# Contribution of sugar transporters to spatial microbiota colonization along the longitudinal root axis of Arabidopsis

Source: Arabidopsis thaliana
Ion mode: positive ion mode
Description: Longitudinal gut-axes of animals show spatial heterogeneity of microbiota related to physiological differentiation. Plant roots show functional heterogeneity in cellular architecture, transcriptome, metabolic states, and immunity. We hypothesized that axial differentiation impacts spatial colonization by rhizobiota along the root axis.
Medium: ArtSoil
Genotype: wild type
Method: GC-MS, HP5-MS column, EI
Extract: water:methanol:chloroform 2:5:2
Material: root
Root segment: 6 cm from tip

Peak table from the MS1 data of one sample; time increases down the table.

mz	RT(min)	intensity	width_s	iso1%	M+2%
173.082	14.49	3.8e3	1	-	-
103.055	14.49	2.3e4	3	11	7
277.141	14.49	8.6e3	2	30	15
364.172	14.49	8.4e3	2	-	-
429.183	14.51	5.6e3	2	-	-
518.232	14.51	2.3e4	2	45	29
428.183	14.51	1.1e4	2	-	-
188.089	14.51	1.0e4	2	-	-
503.208	14.51	3.8e3	2	48	28
403.187	14.51	3.7e3	2	34	21
160.076	14.53	2.9e3	2	-	-
299.233	14.53	2.9e3	2	21	-
303.114	14.55	6.7e3	2	29	-
236.068	14.55	1.4e4	2	24	15
229.103	14.55	1.2e4	2	-	-
482.174	14.55	1.2e4	2	39	27
146.020	14.55	6.1e3	2	-	-
230.109	14.55	5.7e3	2	-	-
201.108	14.55	3.9e3	2	-	-
450.203	14.55	3.2e3	2	-	-
289.073	14.55	4.7e3	2	-	-
232.094	14.55	2.8e3	1	-	-
317.137	14.56	3.4e3	3	-	-
131.034	14.56	1.3e4	5	-	-
243.113	14.57	4.8e3	1	-	-
101.039	14.57	2.9e3	4	-	-
169.066	14.57	6.7e3	3	-	-
369.138	14.57	5.4e3	2	40	16
397.126	14.57	5.0e3	2	36	17
368.160	14.57	3.7e3	2	-	-
129.034	14.58	1.0e4	3	-	-
134.059	14.58	9.6e3	1	-	-
219.104	14.58	9.4e3	3	-	-
178.078	14.58	8.6e3	2	21	-
377.157	14.58	8.3e3	2	38	-
290.149	14.58	7.3e3	2	-	-
163.058	14.58	7.3e3	2	-	-
116.028	14.58	5.8e3	2	-	-
207.093	14.58	5.7e3	2	-	-
146.073	14.58	5.1e3	2	-	-
